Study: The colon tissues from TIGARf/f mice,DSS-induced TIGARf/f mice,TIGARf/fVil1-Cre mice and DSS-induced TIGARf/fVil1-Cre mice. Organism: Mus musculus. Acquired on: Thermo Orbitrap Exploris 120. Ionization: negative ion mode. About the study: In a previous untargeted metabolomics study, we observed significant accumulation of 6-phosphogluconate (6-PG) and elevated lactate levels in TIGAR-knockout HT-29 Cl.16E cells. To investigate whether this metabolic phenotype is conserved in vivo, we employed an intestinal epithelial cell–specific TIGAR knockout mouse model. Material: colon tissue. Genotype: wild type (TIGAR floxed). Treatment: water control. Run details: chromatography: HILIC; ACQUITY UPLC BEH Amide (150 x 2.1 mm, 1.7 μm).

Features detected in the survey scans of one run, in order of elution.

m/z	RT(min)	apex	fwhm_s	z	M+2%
78.959	9.99	2.0e5	6	-	-
143.991	10.00	4.9e5	3	-	-
118.993	10.00	1.2e5	3	-	-
96.970	10.01	2.5e5	2	-	-
83.025	10.01	1.5e5	3	-	-
143.991	10.04	4.9e5	3	-	-
89.024	10.04	2.1e5	5	-	-
119.017	10.04	3.3e5	7	-	-
73.030	10.05	1.3e5	16	-	-
94.981	10.07	1.8e5	4	-	-
143.991	10.08	4.9e5	2	-	-
116.929	10.09	3.4e5	4	-	-
78.959	10.11	1.9e5	3	-	-
119.947	10.11	1.2e5	2	-	-
120.032	10.12	3.2e5	71	-	-
143.991	10.13	4.8e5	1	-	-
94.981	10.14	1.9e5	4	-	-
101.024	10.14	1.3e5	48	-	-
78.959	10.16	1.9e5	3	-	-
89.024	10.16	2.1e5	7	-	-
143.991	10.17	4.7e5	2	-	-
94.981	10.18	1.8e5	4	-	-
143.991	10.18	4.7e5	1	-	-
118.993	10.18	1.2e5	9	-	-
116.973	10.20	1.3e5	10	-	-
89.024	10.21	2.0e5	1	-	-
119.947	10.21	1.1e5	1	-	-
143.991	10.22	4.7e5	2	-	-
116.929	10.24	3.2e5	3	-	-
89.024	10.24	2.1e5	3	-	-
83.025	10.24	1.5e5	4	-	-
118.993	10.26	1.3e5	4	-	-
78.959	10.27	1.8e5	3	-	-
119.017	10.28	3.3e5	17	-	-
94.981	10.28	1.8e5	6	-	-
143.991	10.29	5.0e5	5	-	-
89.024	10.32	2.2e5	4	-	-
118.993	10.32	1.3e5	3	-	-
119.947	10.32	1.2e5	3	-	-
94.981	10.34	1.8e5	4	-	-
116.973	10.35	1.1e5	2	-	-
96.970	10.38	2.7e5	22	-	-
89.024	10.38	2.1e5	2	-	-
85.004	10.40	4.5e5	2	-	-
118.993	10.41	1.2e5	10	-	-
94.981	10.41	1.8e5	2	-	-
73.029	10.41	1.2e5	9	-	-
143.991	10.42	4.8e5	7	-	-
78.959	10.42	1.9e5	4	-	-
94.981	10.43	1.8e5	3	-	-
85.004	10.44	4.3e5	3	-	-
116.929	10.47	3.4e5	1	-	-
73.029	10.47	1.3e5	5	-	-
119.947	10.48	1.2e5	3	-	-
85.004	10.49	5.1e5	5	-	-
94.981	10.49	2.0e5	2	-	-
119.017	10.50	3.2e5	3	-	-
116.973	10.51	1.3e5	27	-	-
89.024	10.54	2.0e5	4	-	-
85.004	10.55	3.9e5	2	-	-
143.991	10.58	4.7e5	3	-	-
116.929	10.59	3.5e5	5	-	-
94.981	10.59	1.8e5	2	-	-
78.959	10.60	2.0e5	5	-	-
119.947	10.61	1.2e5	3	-	-
143.991	10.62	4.7e5	3	-	-
83.025	10.66	1.5e5	5	-	-
78.959	10.67	2.0e5	6	-	-
143.991	10.67	4.6e5	2	-	-
83.025	10.67	1.5e5	2	-	-
89.024	10.68	2.2e5	4	-	-
73.029	10.68	1.3e5	11	-	-
94.981	10.70	2.0e5	5	-	-
94.981	10.74	1.9e5	2	-	-
89.024	10.74	2.1e5	2	-	-
85.004	10.76	4.6e5	6	1	-
94.981	10.77	1.9e5	2	-	-
143.991	10.77	4.5e5	4	-	-
85.004	10.78	4.0e5	3	-	-
96.970	10.78	3.1e5	26	-	-
94.981	10.79	1.9e5	2	-	-
73.029	10.79	1.2e5	2	-	-
78.959	10.81	2.0e5	3	-	-
101.024	10.81	1.2e5	15	-	-
89.024	10.82	2.2e5	8	-	-
94.981	10.82	2.1e5	5	-	-
78.959	10.87	2.0e5	2	-	-
85.004	10.88	4.4e5	6	-	-
83.025	10.89	1.5e5	13	-	-
89.024	10.90	2.2e5	3	-	-
78.959	10.91	2.3e5	3	-	-
94.981	10.92	2.1e5	2	-	-
143.991	10.92	4.3e5	6	-	-
118.993	10.94	1.4e5	20	-	-
85.004	10.95	3.9e5	2	1	-
94.981	10.95	2.0e5	1	-	-
83.025	10.95	1.5e5	4	-	-
119.017	10.96	3.4e5	48	-	-
89.024	10.96	2.3e5	4	-	-
93.021	10.96	1.9e5	18	-	-
101.024	10.96	1.3e5	16	-	-
78.959	10.97	2.2e5	5	-	-
94.981	10.99	2.2e5	4	-	-
94.981	11.03	1.9e5	1	-	-
73.030	11.03	1.3e5	19	-	-
143.991	11.06	4.2e5	3	-	-
78.959	11.07	2.1e5	4	-	-
83.025	11.07	1.5e5	5	-	-
85.004	11.08	4.7e5	7	-	-
94.981	11.09	2.0e5	2	-	-
85.004	11.10	3.7e5	1	-	-
78.959	11.11	2.2e5	2	-	-
94.981	11.12	2.2e5	3	-	-
89.024	11.13	2.4e5	11	-	-
143.991	11.14	4.2e5	9	1	-
85.004	11.14	3.6e5	3	-	-
73.029	11.14	1.2e5	7	-	-
78.959	11.15	2.2e5	3	-	-
89.024	11.19	2.4e5	2	-	-
94.981	11.20	2.0e5	2	-	-
85.004	11.20	4.4e5	4	-	-
96.970	11.21	3.6e5	31	-	-
116.929	11.21	3.5e5	12	-	-
89.024	11.22	2.4e5	2	-	-
143.991	11.22	4.2e5	2	1	-
78.959	11.24	2.3e5	6	-	-
89.024	11.25	2.3e5	2	-	-
83.025	11.25	1.6e5	13	-	-
143.991	11.26	4.1e5	1	-	-
89.024	11.27	2.4e5	3	-	-
78.959	11.28	2.4e5	3	-	-
85.004	11.28	6.3e5	6	1	-
99.006	11.30	1.2e5	13	-	-
143.991	11.32	4.3e5	4	-	-
89.024	11.33	2.5e5	4	-	-
143.991	11.36	4.2e5	2	-	-
78.959	11.37	2.0e5	8	-	-
89.024	11.38	2.3e5	6	-	-
313.931	11.38	1.9e5	100	-	-
143.991	11.39	3.9e5	1	-	-
166.984	11.41	3.6e5	99	-	-
120.032	11.42	3.1e5	13	-	-
143.991	11.43	3.8e5	2	-	-
85.004	11.43	3.6e5	2	-	-
116.929	11.44	4.5e5	5	-	-
143.991	11.45	3.8e5	1	1	-
272.883	11.45	1.4e5	33	-	-
118.993	11.45	1.5e5	22	-	-
83.025	11.45	1.4e5	1	-	-
112.986	11.46	5.4e5	21	1	-
194.906	11.46	5.6e5	196	-	-
85.004	11.46	5.0e5	1	1	-
85.004	11.48	4.3e5	3	-	-
120.032	11.48	3.1e5	11	-	-
116.929	11.49	4.2e5	3	-	-
143.991	11.49	4.1e5	2	-	-
119.947	11.49	1.3e5	12	-	-
116.973	11.49	1.4e5	26	-	-
94.981	11.51	2.6e5	24	-	-
85.004	11.52	3.0e5	2	-	-
116.929	11.54	3.9e5	6	-	-
84.991	11.54	1.2e5	81	-	-
143.991	11.54	4.3e5	3	-	-
351.232	11.55	1.2e5	3	1	-
85.004	11.55	3.9e5	1	-	-
119.947	11.55	1.5e5	4	-	-
417.322	11.56	1.6e5	3	1	-
143.991	11.57	4.4e5	4	-	-
101.061	11.57	1.2e5	110	-	-
85.004	11.58	3.5e5	2	-	-
93.021	11.60	1.9e5	36	-	-
116.972	11.61	1.6e5	3	-	-
119.947	11.62	1.4e5	2	-	-
345.015	11.62	1.1e5	37	1	-
143.991	11.62	4.2e5	1	1	-
85.004	11.63	3.7e5	2	-	-
143.991	11.63	4.3e5	1	1	-
119.947	11.64	1.6e5	3	-	-
85.004	11.64	3.5e5	1	-	-
94.981	11.65	2.6e5	4	-	-
99.006	11.65	1.2e5	12	-	-
120.032	11.66	3.2e5	14	-	-
116.972	11.66	1.6e5	5	-	-
89.024	11.66	1.5e5	6	-	-
112.986	11.66	5.0e5	21	-	-
143.991	11.67	4.6e5	3	-	-
118.993	11.67	1.3e5	3	-	-
410.987	11.68	1.4e5	33	1	-
119.947	11.69	1.8e5	4	-	-
116.973	11.70	1.6e5	21	-	-
85.004	11.71	3.9e5	5	-	-
143.991	11.72	4.2e5	5	-	-
101.061	11.74	1.5e5	4	-	-
89.024	11.75	1.2e5	6	-	-
85.004	11.76	4.1e5	3	1	-
119.947	11.79	1.7e5	3	-	-
246.981	11.81	1.8e5	30	-	-
101.061	11.81	1.5e5	4	-	-
328.984	11.83	1.5e5	33	-	-
120.032	11.86	3.0e5	2	-	-
101.061	11.88	1.7e5	5	-	-
613.462	11.90	4.5e5	4	1	12
73.029	11.90	1.7e5	7	-	-
93.021	11.92	1.9e5	11	-	-
101.061	11.92	1.8e5	1	-	-
120.032	11.93	2.9e5	2	-	-
101.061	11.94	1.7e5	2	-	-
85.004	11.97	6.1e5	4	-	-
119.947	11.97	2.3e5	14	-	-
116.929	11.97	3.7e5	3	-	-
73.029	12.02	1.7e5	7	-	-
94.981	12.05	4.4e5	19	-	-
116.929	12.05	4.3e5	5	-	-
120.032	12.05	3.0e5	7	-	-
93.021	12.07	1.8e5	9	-	-
655.552	12.07	1.5e5	4	1	-
120.032	12.07	3.1e5	2	-	-
101.061	12.08	2.1e5	7	-	-
94.981	12.08	4.4e5	1	-	-
712.486	12.09	1.3e5	7	-	-
76.970	12.11	1.6e5	9	-	-
85.004	12.12	8.2e5	3	-	-
725.493	12.12	1.6e5	8	2	-
116.929	12.14	5.0e5	8	-	-
94.981	12.17	5.1e5	7	-	-
93.021	12.17	1.8e5	2	-	-
392.976	12.19	1.2e5	53	-	-
85.004	12.20	6.6e5	5	-	-
120.032	12.21	3.1e5	7	-	-
93.021	12.22	1.9e5	4	-	-
243.899	12.22	2.2e5	30	-	-
116.929	12.23	5.2e5	3	-	-
94.981	12.24	5.3e5	5	-	-
73.029	12.24	2.1e5	14	-	-
85.004	12.25	6.7e5	6	-	-
116.929	12.25	5.3e5	1	-	-
116.929	12.26	5.6e5	1	-	-
120.032	12.28	3.2e5	5	-	-
93.021	12.28	2.0e5	3	-	-
76.970	12.29	1.9e5	8	-	-
135.020	12.30	1.7e5	45	-	-
168.989	12.32	9.1e5	93	-	-
93.021	12.32	2.1e5	4	-	-
101.061	12.33	2.9e5	9	1	-
242.985	12.33	2.4e5	78	-	-
73.029	12.34	2.6e5	6	-	-
85.004	12.36	6.8e5	3	-	-
374.879	12.36	1.9e5	26	-	-
120.032	12.37	3.5e5	5	-	-
119.947	12.37	2.9e5	22	-	-
116.929	12.38	6.5e5	7	-	-
85.004	12.38	5.8e5	2	-	-
212.075	12.40	3.5e5	73	-	-
161.914	12.40	1.8e5	21	-	-
101.061	12.41	2.7e5	2	-	-
641.090	12.41	2.0e5	391	-	-
478.974	12.41	1.2e5	77	-	-
85.004	12.42	7.3e5	2	-	-
119.947	12.42	3.2e5	3	-	-
101.061	12.44	3.0e5	1	-	-
85.004	12.46	6.4e5	3	-	-
656.831	12.47	1.3e5	14	-	-
401.898	12.50	6.1e5	19	-	-
112.986	12.50	5.3e5	5	-	-
571.854	12.50	2.9e5	17	-	-
587.828	12.50	2.6e5	15	-	-
417.872	12.50	2.5e5	19	-	-
459.857	12.50	1.3e5	22	-	-
178.984	12.50	3.6e5	40	-	-
278.943	12.50	2.3e5	46	-	-
174.954	12.50	1.8e5	47	-	-
221.031	12.50	4.2e5	41	-	-
486.876	12.50	3.9e5	17	-	-
293.891	12.50	3.6e5	29	-	-
672.805	12.50	1.9e5	12	-	-
502.850	12.51	3.4e5	18	-	-
155.947	12.51	2.1e5	39	-	-
356.920	12.51	1.7e5	42	-	-
231.944	12.51	8.7e5	25	-	-
294.888	12.51	2.6e5	26	-	-
713.493	12.51	1.4e5	22	-	-
176.984	12.52	1.8e5	48	-	-
160.935	12.52	1.2e5	21	-	-
392.850	12.52	2.1e5	31	-	-
280.997	12.52	1.5e5	22	-	-
156.944	12.53	1.4e5	30	-	-
198.991	12.53	1.3e5	37	-	-
334.938	12.53	6.1e5	39	1	-
254.907	12.53	5.2e5	51	-	-
299.008	12.53	4.6e5	31	-	-
374.894	12.53	4.3e5	53	-	-
314.873	12.53	2.6e5	48	-	-
363.000	12.53	1.5e5	45	-	-
257.960	12.54	4.0e5	41	-	-
258.958	12.54	3.4e5	33	-	-
316.921	12.54	3.0e5	22	-	-
398.931	12.54	2.4e5	48	-	-
182.964	12.54	2.2e5	28	-	-
173.957	12.54	2.1e5	42	-	-
194.940	12.54	1.2e5	66	-	-
76.970	12.54	7.5e5	17	-	-
95.980	12.54	1.5e5	17	-	-
725.996	12.54	1.5e5	16	-	-
712.486	12.54	1.3e5	16	2	-
233.924	12.55	6.5e5	45	1	-
310.902	12.55	3.5e5	37	-	-
274.972	12.55	2.2e5	39	-	-
416.887	12.55	1.6e5	34	-	-
332.884	12.55	2.0e5	48	1	-
101.061	12.56	3.3e5	7	-	-
278.997	12.56	1.4e5	47	-	-
197.993	12.56	1.3e5	26	-	-
155.002	12.56	2.2e5	50	-	-
725.494	12.56	1.7e5	18	-	-
112.986	12.57	5.9e5	5	-	-
201.020	12.57	1.6e5	46	-	-
234.921	12.58	4.8e5	44	-	-
166.984	12.58	1.8e5	43	-	-
726.500	12.58	1.4e5	15	-	-
434.861	12.59	1.9e5	44	-	-
85.004	12.60	7.5e5	1	-	-
85.004	12.62	8.2e5	1	-	-
112.986	12.63	5.5e5	3	-	-
117.929	12.63	3.9e5	12	-	-
85.004	12.65	7.5e5	3	-	-
277.145	12.66	3.6e5	50	-	-
73.030	12.67	7.2e5	10	-	-
338.964	12.68	5.6e5	51	-	-
73.029	12.71	8.5e5	3	-	-
353.200	12.72	2.2e5	47	-	-
85.004	12.72	9.3e5	3	-	-
337.311	12.72	2.4e5	46	-	-
146.926	12.73	1.4e5	43	-	-
76.970	12.73	5.1e5	6	-	-
381.231	12.75	1.9e5	46	-	-
269.140	12.75	2.4e5	51	-	-
224.056	12.76	1.6e5	47	-	-
294.179	12.78	1.7e5	47	-	-
144.111	12.78	1.2e5	43	-	-
249.150	12.80	8.7e5	153	-	-
435.359	12.80	4.2e5	46	-	-
337.206	12.80	2.5e5	45	1	-
236.105	12.80	2.0e5	43	-	-
171.139	12.80	1.9e5	46	-	-
407.328	12.80	2.9e5	47	-	-
399.217	12.80	2.0e5	46	-	-
101.061	12.81	3.7e5	20	-	-
309.174	12.81	2.7e5	96	-	-
177.092	12.81	1.3e5	37	-	-
85.004	12.82	8.7e5	6	-	-
269.249	12.83	1.5e5	44	-	-
76.970	12.84	4.5e5	2	-	-
297.244	12.85	1.2e5	44	-	-
85.004	12.85	1.0e6	2	-	-
250.153	12.85	1.6e5	46	-	-
341.195	12.85	1.2e5	44	-	-
115.076	12.85	1.8e5	42	-	-
166.994	12.85	1.6e5	154	-	-
112.986	12.86	6.3e5	10	-	-
436.362	12.86	1.4e5	46	-	-
76.970	12.87	5.6e5	1	-	-
85.004	12.88	1.0e6	3	-	-
290.140	12.88	1.5e5	45	-	-
88.004	12.88	1.2e5	42	-	-
80.917	12.89	2.6e5	72	-	-
117.929	12.90	4.4e5	17	-	-
241.217	12.90	1.8e5	46	-	-
379.296	12.90	2.6e5	46	-	-
101.061	12.91	3.5e5	3	-	-
425.257	12.92	1.2e5	43	-	-
239.128	12.92	1.6e5	72	-	-
166.062	12.93	1.2e5	44	-	-
257.139	12.93	2.1e5	46	-	-
157.123	12.93	4.6e5	46	-	-
253.145	12.94	6.7e5	48	-	-
206.163	13.01	2.4e5	59	-	-
76.970	13.01	4.6e5	14	-	-
87.045	13.03	1.2e5	38	-	-
417.228	13.03	1.1e5	14	-	-
351.220	13.03	1.2e5	42	-	-
320.221	13.04	1.4e5	35	-	-
195.139	13.06	1.6e5	47	-	-
276.030	13.06	1.5e5	44	-	-
427.285	13.07	1.6e5	44	-	-
450.333	13.08	1.8e5	38	1	-
117.929	13.09	4.3e5	15	-	-
183.139	13.09	1.2e5	47	-	-
93.009	13.10	1.9e5	53	-	-
93.021	13.11	2.4e5	67	-	-
155.033	13.13	1.7e5	20	-	-
327.180	13.13	1.4e5	44	-	-
227.202	13.14	4.0e5	51	-	-
199.170	13.14	3.3e5	46	-	-
300.979	13.14	1.3e5	52	-	-
76.970	13.14	3.8e5	5	-	-
94.981	13.16	9.8e5	1	-	-
115.040	13.20	1.5e5	2	-	-
186.114	13.21	2.9e5	1	-	-
124.002	13.22	4.1e5	20	-	-
360.945	13.22	2.9e5	71	-	-
